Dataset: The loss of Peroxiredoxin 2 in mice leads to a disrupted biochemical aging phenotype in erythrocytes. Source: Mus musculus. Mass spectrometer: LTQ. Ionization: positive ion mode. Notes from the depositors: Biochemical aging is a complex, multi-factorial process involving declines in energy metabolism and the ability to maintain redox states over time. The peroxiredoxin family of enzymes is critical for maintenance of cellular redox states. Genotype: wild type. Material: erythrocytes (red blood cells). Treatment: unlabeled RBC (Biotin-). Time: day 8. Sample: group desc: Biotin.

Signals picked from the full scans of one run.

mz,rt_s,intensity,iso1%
732.5,38,6.2e4,36
360.8,38,6.2e4,-
682.6,38,6.1e4,21
374.7,38,5.6e4,-
211.1,38,5.4e4,-
632.6,38,5.2e4,45
884.4,38,4.9e4,-
882.4,38,4.5e4,-
816.5,38,4.4e4,-
433.2,38,4.3e4,-
934.4,38,4.1e4,38
612.4,38,3.6e4,-
610.5,38,3.4e4,-
616.6,38,3.2e4,51
762.3,38,3.2e4,-
656.5,38,3.1e4,-
818.5,38,3.0e4,-
661.7,38,2.9e4,-
836.4,38,2.7e4,78
830.3,38,2.6e4,-
874.5,38,2.6e4,79
514.7,38,2.5e4,-
734.5,38,2.5e4,-
917.7,38,2.2e4,-
606.7,38,2.0e4,-
740.6,38,2.0e4,64
825.7,38,2.0e4,-
673.6,38,2.0e4,-
952.5,38,1.7e4,-
733.9,38,1.5e4,-
668.7,38,1.4e4,-
904.3,38,1.3e4,-
808.5,38,1.3e4,-
920.6,38,1.2e4,-
648.6,38,8.6e4,14
746.3,38,7.1e4,25
530.7,38,6.9e4,23
748.3,38,6.4e4,-
716.5,38,6.4e4,-
564.7,38,6.2e4,22
295.0,38,6.0e4,12
378.8,38,5.9e4,-
412.8,38,5.5e4,-
750.5,38,4.8e4,25
680.5,38,4.5e4,62
834.5,38,4.4e4,26
700.6,38,4.3e4,-
528.6,38,4.0e4,42
647.5,38,3.7e4,-
689.7,38,3.6e4,-
684.6,38,3.2e4,25
663.5,38,3.1e4,-
773.5,38,3.0e4,62
898.3,38,3.0e4,-
229.1,38,2.7e4,-
650.6,38,2.6e4,53
815.4,38,2.6e4,-
842.7,38,2.6e4,49
362.8,38,2.6e4,-
713.8,38,2.5e4,-
757.6,38,2.4e4,77
639.7,38,2.4e4,-
775.4,38,2.3e4,51
634.6,38,2.3e4,-
739.4,38,2.2e4,-
705.3,38,2.2e4,-
604.5,38,2.2e4,-
802.4,38,2.1e4,-
555.7,38,2.1e4,-
900.4,38,2.0e4,-
891.5,38,2.0e4,66
458.6,38,2.0e4,-
418.4,38,2.0e4,-
609.9,38,2.0e4,-
655.3,38,1.9e4,-
671.1,38,1.9e4,-
688.2,38,1.9e4,-
657.1,38,1.8e4,-
859.6,38,1.8e4,-
860.6,38,1.7e4,-
521.8,38,1.6e4,-
792.4,38,1.6e4,-
694.5,38,1.6e4,-
537.4,38,1.6e4,-
772.5,38,1.5e4,-
970.4,38,1.4e4,-
754.4,38,1.4e4,-
675.1,38,1.4e4,-
584.9,38,1.2e4,-
213.2,39,6.7e4,-
691.7,39,4.7e4,-
786.6,39,4.5e4,-
206.3,39,4.2e4,-
552.7,39,4.0e4,-
782.0,39,3.9e4,-
723.6,39,3.9e4,62
197.1,39,3.8e4,-
597.5,39,3.7e4,-
539.7,39,3.6e4,-
697.8,39,3.5e4,-
747.3,39,3.4e4,-
675.6,39,3.4e4,42
500.6,39,3.2e4,-
674.6,39,3.0e4,-
704.7,39,3.0e4,-
538.6,39,3.0e4,-
568.7,39,2.9e4,-
605.8,39,2.9e4,-
587.8,39,2.7e4,-
448.8,39,2.6e4,-
652.4,39,2.6e4,44
348.8,39,2.6e4,-
709.5,39,2.6e4,61
607.7,39,2.5e4,-
554.0,39,2.5e4,-
525.3,39,2.4e4,-
521.0,39,2.4e4,-
346.7,39,2.4e4,-
600.7,39,2.3e4,45
822.2,39,2.2e4,-
503.5,39,2.2e4,-
637.4,39,2.2e4,-
644.5,39,2.2e4,55
720.6,39,2.1e4,57
621.5,39,2.1e4,-
516.7,39,2.1e4,35
453.8,39,2.1e4,-
636.3,39,2.0e4,-
863.5,39,2.0e4,-
626.6,39,2.0e4,-
718.5,39,2.0e4,-
702.8,39,1.9e4,-
641.9,39,1.9e4,-
502.6,39,1.8e4,-
333.0,39,1.8e4,-
742.3,39,1.8e4,-
608.7,39,1.8e4,-
642.8,39,1.8e4,-
554.7,39,1.6e4,-
484.8,39,1.6e4,-
804.5,39,1.5e4,-
550.7,39,1.5e4,-
398.7,39,1.5e4,-
736.7,39,1.5e4,-
505.6,39,1.3e4,-
982.3,39,1.2e4,-
893.5,39,1.2e4,-
843.5,39,1.1e4,-
219.1,39,7.8e4,-
166.1,39,6.2e4,-
246.2,39,5.0e4,-
182.1,39,3.4e4,-
136.1,39,3.3e4,-
194.0,39,3.2e4,-
161.2,39,2.6e4,-
301.2,39,2.6e4,-
234.1,39,2.3e4,-
603.8,39,1.9e4,-
419.2,39,1.9e4,-
249.0,39,1.7e4,-
429.9,39,1.6e4,-
238.3,39,1.6e4,-
388.8,39,1.5e4,-
351.1,39,1.4e4,-
318.1,39,1.4e4,-
522.7,39,1.3e4,-
520.6,39,1.3e4,-
289.1,39,1.3e4,-
455.9,39,1.3e4,-
256.9,39,1.2e4,-
306.0,39,1.2e4,-
810.6,39,1.2e4,-
203.0,40,6.6e4,-
121.1,40,6.4e4,-
172.1,40,5.7e4,-
143.1,40,5.5e4,-
271.2,40,3.0e4,-
272.0,40,2.5e4,-
261.8,40,2.4e4,-
142.2,40,2.3e4,-
391.9,40,2.0e4,-
381.7,40,1.6e4,-
292.8,40,7.3e4,-
231.9,40,2.9e4,-
224.1,40,2.9e4,-
432.7,40,2.1e4,-
309.1,40,2.0e4,-
215.1,40,1.9e4,-
361.8,40,1.3e4,-
319.3,40,1.2e4,-
132.1,40,6.4e4,-
313.0,40,5.3e4,-
412.7,40,5.3e4,-
225.2,40,5.0e4,-
320.9,40,4.7e4,-
228.1,40,3.9e4,-
306.9,40,3.6e4,-
293.1,40,3.4e4,-
411.7,40,3.1e4,-
160.1,40,2.7e4,-
